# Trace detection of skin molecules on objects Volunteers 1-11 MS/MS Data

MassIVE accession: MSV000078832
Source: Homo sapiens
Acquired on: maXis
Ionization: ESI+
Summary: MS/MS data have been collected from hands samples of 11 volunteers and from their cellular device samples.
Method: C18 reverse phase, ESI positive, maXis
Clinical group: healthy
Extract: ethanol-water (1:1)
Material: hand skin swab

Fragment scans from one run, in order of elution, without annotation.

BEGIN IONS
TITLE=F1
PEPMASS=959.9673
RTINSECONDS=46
181.071 8
448.746 3
542.969 12
554.865 6
585.807 6
633.751 6
734.267 7
790.015 5
800.211 4
828.835 6
831.941 9
844.552 4
875.452 7
935.506 1
941.477 10
943.682 5
946.011 4
958.039 4
959.965 100
END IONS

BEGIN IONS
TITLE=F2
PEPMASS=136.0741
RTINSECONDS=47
106.989 19
136.073 100
END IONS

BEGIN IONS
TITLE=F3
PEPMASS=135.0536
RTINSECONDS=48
86.953 5
87.060 4
88.035 13
115.966 8
116.003 8
117.091 14
121.091 12
122.893 4
126.970 7
135.054 100
END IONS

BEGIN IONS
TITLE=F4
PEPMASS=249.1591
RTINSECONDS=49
104.047 24
114.093 20
118.062 14
129.051 29
130.097 15
133.943 24
135.053 49
136.071 100
153.066 21
154.082 27
170.994 28
185.015 23
190.048 18
200.089 27
203.020 16
206.135 24
206.898 28
210.088 18
220.075 10
221.029 26
222.044 21
230.994 23
249.157 54
END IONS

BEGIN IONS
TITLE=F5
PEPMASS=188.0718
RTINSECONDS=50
76.084 22
101.984 21
118.079 18
129.010 23
129.999 8
144.002 14
145.927 7
146.062 51
146.996 20
159.014 31
166.055 25
168.045 13
170.069 9
178.038 25
181.968 25
188.073 100
END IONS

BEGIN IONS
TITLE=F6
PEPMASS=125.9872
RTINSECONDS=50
80.938 48
84.960 100
110.037 38
124.011 46
124.033 60
125.990 45
END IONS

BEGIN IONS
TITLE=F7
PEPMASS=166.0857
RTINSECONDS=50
84.959 26
105.961 34
120.077 27
125.103 30
125.984 100
128.945 30
131.045 29
133.980 49
143.993 75
145.042 44
149.014 23
162.005 42
166.086 34
END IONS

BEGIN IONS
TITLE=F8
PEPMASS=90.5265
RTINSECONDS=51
79.016 24
81.744 7
81.765 15
85.518 20
88.022 100
88.222 9
88.526 30
90.525 26
END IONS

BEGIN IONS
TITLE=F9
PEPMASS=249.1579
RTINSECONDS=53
105.961 11
114.104 12
135.053 47
135.089 9
135.145 12
136.073 100
147.153 5
151.124 9
154.082 22
167.087 19
188.074 16
189.008 22
190.021 22
202.995 16
216.125 19
222.964 20
230.955 16
242.169 8
244.066 12
249.155 53
END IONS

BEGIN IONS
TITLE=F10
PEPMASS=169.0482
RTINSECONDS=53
77.913 22
125.092 24
128.021 22
128.956 20
129.952 17
134.937 23
139.992 23
148.037 30
152.949 23
153.113 20
157.016 22
169.048 100
END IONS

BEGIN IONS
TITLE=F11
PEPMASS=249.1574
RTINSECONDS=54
100.083 24
135.056 80
136.048 21
136.075 100
137.075 24
148.975 18
154.083 34
159.971 35
171.869 4
178.101 44
182.970 29
186.145 22
194.910 29
201.123 36
220.943 19
225.980 20
228.123 8
232.069 22
END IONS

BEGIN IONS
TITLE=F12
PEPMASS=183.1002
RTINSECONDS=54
81.073 40
84.961 47
94.994 38
97.068 37
97.980 34
111.015 31
121.993 31
123.098 42
124.073 34
125.059 28
125.983 20
133.975 41
137.099 45
140.961 44
141.091 20
141.959 37
143.940 34
143.998 29
150.009 58
156.141 100
157.146 38
159.970 74
160.077 51
160.974 48
161.972 48
165.057 67
165.113 39
165.141 33
166.088 35
177.974 25
183.099 87
END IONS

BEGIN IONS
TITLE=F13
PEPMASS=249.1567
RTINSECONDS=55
86.973 8
100.037 10
113.131 11
123.909 8
124.133 11
128.986 9
132.983 7
135.052 36
135.074 8
136.075 100
136.108 13
137.075 8
162.940 9
169.052 6
170.958 7
176.032 8
183.048 15
198.963 8
203.022 8
204.027 6
208.980 13
220.941 7
221.032 6
232.071 7
232.078 9
249.156 45
END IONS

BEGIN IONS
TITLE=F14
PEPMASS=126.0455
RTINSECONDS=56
84.958 52
87.057 8
110.980 73
115.026 62
120.980 51
124.049 100
END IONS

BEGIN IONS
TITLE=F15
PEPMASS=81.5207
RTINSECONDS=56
79.017 100
80.012 57
END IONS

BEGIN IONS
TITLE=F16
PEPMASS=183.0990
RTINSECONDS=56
111.042 27
113.961 29
121.067 21
123.049 20
130.967 18
133.979 30
140.961 23
141.967 23
148.990 23
150.004 21
156.061 25
159.970 22
161.939 20
162.003 26
162.182 9
164.115 22
177.060 31
178.006 22
183.101 100
END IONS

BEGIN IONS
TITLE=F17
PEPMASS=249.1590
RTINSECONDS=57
135.053 52
135.930 16
136.075 100
136.873 5
137.076 44
139.052 29
153.067 14
159.956 10
189.128 18
190.938 21
197.948 25
212.932 32
213.019 6
218.929 23
221.023 7
230.923 17
237.162 19
239.234 20
249.156 56
END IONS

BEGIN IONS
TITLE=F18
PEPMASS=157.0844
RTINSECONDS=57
106.989 23
112.865 40
124.998 27
128.875 33
133.981 88
153.959 32
157.083 100
END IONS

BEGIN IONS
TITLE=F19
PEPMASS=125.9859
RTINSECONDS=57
84.959 100
88.022 46
92.030 47
99.000 43
101.033 37
104.019 39
113.960 29
115.026 49
118.099 4
124.044 46
125.985 28
END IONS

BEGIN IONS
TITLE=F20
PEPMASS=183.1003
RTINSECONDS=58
97.979 51
99.934 37
102.089 29
107.084 36
115.969 35
119.086 38
123.113 29
128.936 44
129.074 40
140.079 34
141.957 43
141.990 32
142.980 32
143.998 25
154.119 58
156.141 31
159.067 31
159.967 31
161.969 38
172.966 31
178.992 29
180.015 38
183.099 100
END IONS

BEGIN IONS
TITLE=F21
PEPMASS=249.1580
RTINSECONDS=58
133.977 7
135.052 37
135.078 4
136.071 100
137.073 22
154.079 20
160.974 13
162.005 28
167.918 15
182.022 8
204.030 9
208.127 11
212.923 24
220.043 8
226.952 9
249.157 28
END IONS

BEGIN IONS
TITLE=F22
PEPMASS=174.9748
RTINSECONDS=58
107.010 15
124.998 18
133.003 19
137.985 22
138.970 15
141.084 18
146.998 16
147.131 20
153.032 26
156.959 25
158.002 26
159.072 15
174.972 100
END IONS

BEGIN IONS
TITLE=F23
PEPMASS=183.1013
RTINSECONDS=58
82.023 27
96.974 30
114.956 26
131.968 23
137.038 26
139.066 21
140.963 15
141.958 60
143.995 37
150.013 30
156.138 31
159.969 25
161.967 19
165.049 26
170.059 13
178.040 25
179.839 18
183.100 100
END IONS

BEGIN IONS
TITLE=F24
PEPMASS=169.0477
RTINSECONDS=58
84.958 31
109.062 24
110.973 32
125.030 35
128.018 43
128.981 37
146.007 36
147.989 37
152.953 32
158.045 44
165.003 23
169.046 100
END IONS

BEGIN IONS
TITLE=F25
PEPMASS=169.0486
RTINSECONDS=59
82.933 21
84.959 20
86.958 23
110.971 19
125.061 27
128.934 22
128.949 39
130.011 21
143.995 23
148.042 21
149.953 20
150.026 26
151.043 31
151.073 24
151.964 17
152.032 17
156.004 31
157.036 25
158.052 8
160.026 27
163.110 25
169.050 100
END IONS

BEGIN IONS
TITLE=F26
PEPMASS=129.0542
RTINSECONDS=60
83.049 55
88.954 51
101.062 68
110.971 16
113.070 87
126.043 48
127.014 100
129.058 57
END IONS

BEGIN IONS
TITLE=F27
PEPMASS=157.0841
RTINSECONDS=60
97.989 23
101.952 22
110.074 24
116.992 16
118.008 21
123.113 15
125.007 22
128.945 23
129.981 24
133.981 32
134.035 23
139.966 19
142.040 26
142.985 19
157.085 100
END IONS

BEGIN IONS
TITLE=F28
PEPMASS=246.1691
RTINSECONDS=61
115.054 25
132.101 18
134.007 27
135.013 21
135.053 81
136.076 100
137.018 34
145.104 23
149.157 20
152.956 28
153.081 18
154.094 26
160.026 24
167.015 26
187.099 30
190.125 31
203.060 22
204.789 28
204.974 20
205.134 23
215.059 22
217.184 14
222.914 14
246.172 78
END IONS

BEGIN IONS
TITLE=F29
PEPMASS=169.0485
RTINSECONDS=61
98.105 25
107.962 26
111.047 23
127.985 32
146.045 30
147.873 9
166.065 33
169.048 100
END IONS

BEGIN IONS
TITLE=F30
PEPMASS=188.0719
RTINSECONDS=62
116.005 19
118.066 24
123.942 17
125.050 23
132.039 20
133.077 20
134.106 9
135.175 6
136.971 5
141.954 25
144.004 28
144.076 19
146.061 55
150.006 20
152.953 18
160.102 28
162.002 16
164.893 27
166.997 19
168.977 28
170.054 26
170.966 21
170.994 19
176.103 6
181.952 26
188.072 100
END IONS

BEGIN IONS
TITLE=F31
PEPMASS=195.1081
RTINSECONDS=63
125.005 18
135.053 26
136.048 6
136.077 100
137.075 16
153.954 15
154.082 16
155.081 15
158.961 24
158.989 18
163.065 23
170.007 17
170.108 27
175.992 20
176.032 14
176.999 15
190.858 9
195.110 16
END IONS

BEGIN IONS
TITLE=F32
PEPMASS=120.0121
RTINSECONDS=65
84.959 47
93.040 43
96.991 75
120.013 100
END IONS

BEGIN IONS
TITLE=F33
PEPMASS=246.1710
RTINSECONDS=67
85.027 45
87.038 10
135.053 89
136.071 89
181.070 37
185.909 18
187.096 20
187.150 36
195.944 46
198.133 35
201.004 28
203.051 42
203.902 22
206.195 22
211.202 24
213.136 35
223.148 11
227.057 31
228.101 36
236.969 37
246.168 100
END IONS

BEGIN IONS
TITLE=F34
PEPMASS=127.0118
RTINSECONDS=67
84.961 77
97.989 75
115.039 100
124.053 80
END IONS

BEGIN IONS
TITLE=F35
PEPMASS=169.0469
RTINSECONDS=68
97.993 31
109.060 28
111.920 9
123.080 29
134.946 19
140.996 40
141.051 29
145.004 35
145.992 18
146.026 31
147.001 23
148.022 22
150.001 11
152.074 25
157.036 35
159.011 33
165.008 31
169.045 100
END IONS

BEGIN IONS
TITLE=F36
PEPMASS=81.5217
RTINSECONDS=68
79.018 100
END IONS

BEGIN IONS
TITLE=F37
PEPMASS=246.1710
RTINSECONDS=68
97.993 38
112.029 30
135.053 100
136.073 35
183.110 35
187.096 13
191.105 41
208.940 36
215.961 32
221.964 14
229.193 17
229.220 23
231.033 46
END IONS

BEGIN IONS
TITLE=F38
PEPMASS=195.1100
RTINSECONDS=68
82.023 28
106.112 32
112.093 34
118.941 36
131.013 34
132.094 19
134.016 31
135.052 52
135.865 19
136.002 39
136.072 100
137.073 32
141.950 19
143.971 32
151.075 19
153.012 29
163.042 25
170.965 32
171.048 25
171.955 36
176.980 19
177.057 17
183.053 28
188.022 32
END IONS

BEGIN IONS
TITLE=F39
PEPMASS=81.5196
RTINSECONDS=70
79.020 100
END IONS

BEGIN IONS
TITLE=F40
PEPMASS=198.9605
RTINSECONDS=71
97.107 26
128.954 44
133.173 21
156.135 25
156.959 28
157.975 33
158.964 33
165.088 22
174.972 100
175.973 37
176.016 36
176.982 35
179.005 23
179.996 45
180.947 36
181.987 31
186.034 12
192.988 30
END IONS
